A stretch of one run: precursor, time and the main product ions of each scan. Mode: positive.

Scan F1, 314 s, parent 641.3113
strong (>30%): 325.1419 339.1575
medium (5-30%): 142.9387

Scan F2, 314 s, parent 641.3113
strong (>30%): 325.0970 339.1762 444.9717
medium (5-30%): 326.0064 340.2104 446.0710 459.1580 583.2203
weak (<5%): 164.9491 581.5646

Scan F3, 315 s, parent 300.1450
strong (>30%): 300.1448
weak (<5%): 90.0109 90.0552 96.9566 132.8929 226.7950 282.2443 293.0555

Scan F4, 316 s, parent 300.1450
strong (>30%): 282.2582 283.2887
medium (5-30%): 90.0729 113.0737 142.9779 240.2193 243.2316 244.2097 281.3214

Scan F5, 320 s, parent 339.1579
strong (>30%): 142.9173 321.3646
medium (5-30%): 302.3168 322.3804

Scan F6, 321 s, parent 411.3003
strong (>30%): 117.1481
medium (5-30%): 164.9750 307.1536 308.2148 351.3478 353.2705 367.9339 369.2423 393.1964 394.3643
weak (<5%): 329.4101 365.4409 392.2331

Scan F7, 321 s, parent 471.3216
strong (>30%): 333.1598 413.1280
medium (5-30%): 411.4764 462.8360

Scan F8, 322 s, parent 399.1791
strong (>30%): 299.1572 339.0659
medium (5-30%): 199.0957 203.0119 255.2239 343.1613 358.2220 382.3779

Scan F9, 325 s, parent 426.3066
strong (>30%): 409.3009
medium (5-30%): 103.0669 201.2171 235.1529 245.1537 297.1583
weak (<5%): 409.9318

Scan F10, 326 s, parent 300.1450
strong (>30%): 238.1456 240.2069 282.2595 283.1367
medium (5-30%): 88.1125 90.0780 137.1537 226.2857 240.9616 255.2664 257.0958 265.1848 272.2054 281.1362 283.9179
weak (<5%): 169.0464 215.1929 268.2621

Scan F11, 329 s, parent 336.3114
strong (>30%): 275.2717 319.3112
medium (5-30%): 274.3317 301.2259
weak (<5%): 276.2223

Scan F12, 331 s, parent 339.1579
strong (>30%): 142.9625 321.3126
medium (5-30%): 121.0366 279.1064 297.0786
weak (<5%): 191.2230 265.2574

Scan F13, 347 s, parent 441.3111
strong (>30%): 117.0015 315.2111 383.1632
medium (5-30%): 381.9563 400.3208
weak (<5%): 224.9776 423.4260

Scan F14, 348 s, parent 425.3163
strong (>30%): 117.0454
medium (5-30%): 340.2728 365.2892 384.1651 407.4673 408.4214
weak (<5%): 345.3542 367.3814

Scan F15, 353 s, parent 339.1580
strong (>30%): 142.8800
medium (5-30%): 247.2675 303.3230 321.3257
weak (<5%): 149.1458

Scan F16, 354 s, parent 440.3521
strong (>30%): 146.0417 399.1503 423.3672
medium (5-30%): 200.2199 252.1930 286.3014 340.6876 379.3631 380.3502 405.2557 422.3376 424.1804
weak (<5%): 295.0065 310.3008 358.1853

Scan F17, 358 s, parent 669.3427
strong (>30%): 142.9388 339.1581 353.1737
medium (5-30%): 164.9204 531.3852
weak (<5%): 459.1075

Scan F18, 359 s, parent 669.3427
strong (>30%): 339.1730 353.1259 459.0735 531.4020
medium (5-30%): 611.1563
weak (<5%): 473.2357

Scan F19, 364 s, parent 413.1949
strong (>30%): 353.3912 355.2615
medium (5-30%): 164.9972 171.1031 202.9130 226.7683 297.3433 300.3233 310.3218 313.1177 326.0766 352.7113 372.3725 394.2629 396.4273
weak (<5%): 159.1891 267.2626 345.3989

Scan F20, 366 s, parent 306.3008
strong (>30%): 289.3157
medium (5-30%): 123.0955 127.0940 190.1819 220.9828 247.2768 288.2505

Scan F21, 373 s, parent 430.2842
strong (>30%): 218.9283 341.0769 343.2197 371.2556 413.3382
medium (5-30%): 159.1811 184.1274 240.2385 269.2391 310.9621 317.2124 319.2847 329.3291 334.2324 348.3901 349.7885 366.3555 377.1869 389.3658 412.4061 419.7841 421.1090

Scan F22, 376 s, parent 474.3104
strong (>30%): 227.9360 354.2252 394.2396 407.0841 414.1882 416.4208 429.4798 433.0274 439.1791 443.4305 457.4624
medium (5-30%): 227.0826 237.1314 282.3170 353.4151 355.1655 393.2647 397.3914 438.2740 446.2668 454.0037 456.3298

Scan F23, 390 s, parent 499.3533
strong (>30%): 360.6704 361.3176 441.1808
medium (5-30%): 359.2808 439.9327
weak (<5%): 438.8962 482.3943

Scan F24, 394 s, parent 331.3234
strong (>30%): 269.2670 270.2704
medium (5-30%): 268.2635

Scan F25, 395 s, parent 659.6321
strong (>30%): 641.4321 642.5377
medium (5-30%): 322.3339 331.3802 351.3058 353.1540 394.3963 415.2489 424.7473 434.2088 437.4309 449.1040 459.5103 460.3144 527.3610 567.6713 577.2502 583.5660 585.3920 599.5183 613.5873 650.5176

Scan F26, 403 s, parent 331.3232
strong (>30%): 270.2703
medium (5-30%): 268.2638 269.2673

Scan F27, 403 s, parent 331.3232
strong (>30%): 269.3048 270.2856
medium (5-30%): 268.3266

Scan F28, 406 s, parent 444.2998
strong (>30%): 130.9533 131.9226 133.8752 162.0376 264.7629 321.2481 367.2479 367.7521 391.8943 406.4775 444.3036

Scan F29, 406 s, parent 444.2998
strong (>30%): 364.3685 426.3214 427.3799
medium (5-30%): 218.9942 286.3023 297.9594 304.1476 309.3629 315.3733 318.2357 324.3395 330.3553 351.2863 365.3768 385.2520 386.3758 396.7567 398.4317 403.0184 411.3135 435.3507 435.9901

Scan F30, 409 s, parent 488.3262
strong (>30%): 408.4761 471.3114
medium (5-30%): 339.2588 362.3534 367.4058 391.1729 403.0576 409.2902 428.3274 429.0945 431.1396 435.2242 470.2252
weak (<5%): 359.1894 414.2934 480.3763

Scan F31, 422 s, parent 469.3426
strong (>30%): 117.0620 410.9840
medium (5-30%): 389.1311 409.3291 451.3448 452.4270 460.6761

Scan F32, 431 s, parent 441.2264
strong (>30%): 315.1874 432.1458
medium (5-30%): 432.9484
weak (<5%): 327.2592

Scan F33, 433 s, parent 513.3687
strong (>30%): 375.2156 455.1234
medium (5-30%): 373.7935 495.3649
weak (<5%): 496.4572

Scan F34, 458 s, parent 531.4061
strong (>30%): 184.0737 185.0774
medium (5-30%): 104.1072 186.0780

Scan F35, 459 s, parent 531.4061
strong (>30%): 184.0421 185.0347 512.4222 513.3948
medium (5-30%): 186.0379

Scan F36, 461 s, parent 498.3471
strong (>30%): 184.1060 479.4381 480.4193
medium (5-30%): 104.1033 185.1060 186.0846 478.5191
weak (<5%): 105.1253

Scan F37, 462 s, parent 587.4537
strong (>30%): 519.3591 529.4850 570.4461
medium (5-30%): 202.1943 313.3420 331.2595 337.2448 363.2898 365.2843 385.2070 409.1031 453.1328 475.5117 479.2971 480.8189 512.0738 512.9728 515.5241 543.3672 561.6088 569.5041
weak (<5%): 527.1152

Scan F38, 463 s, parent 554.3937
strong (>30%): 268.3354 413.3448 496.4163 536.4218 537.4353
medium (5-30%): 184.1096 219.2231 287.3164 313.9539 341.3115 345.3164 416.2660 495.3803 535.5103
weak (<5%): 257.1703 285.9872 511.4908

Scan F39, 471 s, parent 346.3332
strong (>30%): 254.3019 272.3306
medium (5-30%): 79.0426 81.0797 97.1003 98.0974 100.0915 111.1319 112.1508 121.0687 122.1016 135.1780 149.1190 156.1195 157.1513 163.1466 173.1136 253.2801 286.3445 328.3161
weak (<5%): 96.1348 114.0246

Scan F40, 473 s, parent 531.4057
strong (>30%): 104.1071 184.0736
medium (5-30%): 105.1103 185.0771 186.0779 512.3926 531.4070

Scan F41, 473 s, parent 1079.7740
strong (>30%): 104.1071 492.3084 551.3821

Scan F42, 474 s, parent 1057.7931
strong (>30%): 104.1071 184.0736 529.4000
medium (5-30%): 511.3893

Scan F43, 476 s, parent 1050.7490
strong (>30%): 104.1071 184.0736 522.3563 529.3999
medium (5-30%): 504.3458 511.3890
weak (<5%): 258.1104

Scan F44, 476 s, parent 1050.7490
strong (>30%): 522.3591 529.4137
medium (5-30%): 504.3533 511.3907 528.5826 536.3594 543.5247 625.4199 632.5173

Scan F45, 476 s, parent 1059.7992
strong (>30%): 104.1071 184.0736 529.4000 530.4034 531.4059
medium (5-30%): 105.1104 185.0774 186.0778 511.3895 512.3934 513.3947

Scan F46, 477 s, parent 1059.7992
strong (>30%): 529.3820 530.3873 531.3613
medium (5-30%): 511.4507 512.3668 513.3664 543.3921 544.4831 632.4631 633.4959 634.4782

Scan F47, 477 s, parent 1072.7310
strong (>30%): 104.1070 485.2641 492.3080 544.3377 551.3814
medium (5-30%): 146.9820

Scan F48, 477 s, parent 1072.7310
strong (>30%): 544.4055 551.4264
medium (5-30%): 485.3149 492.3355 543.6845 550.5582 632.5424
weak (<5%): 536.4302 625.4631

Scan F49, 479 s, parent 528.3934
strong (>30%): 104.1073 184.0737
medium (5-30%): 98.1060 511.3952
weak (<5%): 119.1615 134.8465 265.9854 324.0447 460.4555

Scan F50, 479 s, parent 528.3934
strong (>30%): 184.0274 510.4085 511.3801
weak (<5%): 509.4604

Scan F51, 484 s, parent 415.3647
strong (>30%): 357.3166 398.3626
medium (5-30%): 119.0894 295.0189 299.3048 355.4097 397.3567

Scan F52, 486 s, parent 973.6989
strong (>30%): 487.3497
medium (5-30%): 346.2730 469.3094 486.2517
weak (<5%): 912.5986

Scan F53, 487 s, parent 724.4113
strong (>30%): 707.5313
medium (5-30%): 439.3387 448.6523 517.3005 575.4216 592.6119 637.4634 664.4778 677.1438 687.9392 688.8480 692.6759 706.0833 706.7216
weak (<5%): 293.3516 301.2971 353.2444 640.5005 665.8930

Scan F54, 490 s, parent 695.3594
strong (>30%): 531.4608 537.4728 613.3219 639.5559 677.4642
medium (5-30%): 325.1536 364.4421 366.4498 473.3796 500.8038 505.5410 573.2046 579.5915 598.5037 601.5074 607.5656 633.6309 634.8483 676.5258 678.4813
weak (<5%): 626.6905

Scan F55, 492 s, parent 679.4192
strong (>30%): 661.4667 662.5119
medium (5-30%): 401.2638
weak (<5%): 301.2472 309.2747 535.4819 618.4621 636.5099 643.3875 663.5063

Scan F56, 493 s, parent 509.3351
strong (>30%): 448.3084 466.3028
medium (5-30%): 491.3059

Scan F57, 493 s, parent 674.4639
strong (>30%): 545.2570 601.1124 639.4199
medium (5-30%): 379.2481 527.3746 531.3999 544.0225 583.3601 589.2854 613.2257 614.2635 615.3422 656.7068 657.4706

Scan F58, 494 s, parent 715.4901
strong (>30%): 306.2043 313.2534 459.2889 461.2700 527.6052 555.4269 612.3099 657.5065 671.5264 697.4548 703.5711
medium (5-30%): 207.1095 268.1515 353.4365 457.4182 545.5165 575.1536 597.9342 613.6647 649.4471 658.5319 659.3600

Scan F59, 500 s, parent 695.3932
strong (>30%): 519.5056 579.4525 613.2463 637.1622 639.3914 676.5978 677.2761
medium (5-30%): 271.1473 293.2229 389.4008 435.2060 437.1240 442.4314 466.8052 491.2819 507.3837 531.3932 549.8126 551.5624 610.4559 635.4568 659.9442

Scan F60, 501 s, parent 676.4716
strong (>30%): 184.0122
medium (5-30%): 273.7618 377.2520 506.3817 535.5697 546.4821 547.4189 592.3623 616.3413 634.5897 638.1088 658.6828
weak (<5%): 401.3900 531.6132 603.0151 641.6089

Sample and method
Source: Homo sapiens
Instrument: LTQ Orbitrap Velos
Time: 48 h
Treatment: viral protein orf10 plasmid
Strain: HEK293T
Material: cells
Project: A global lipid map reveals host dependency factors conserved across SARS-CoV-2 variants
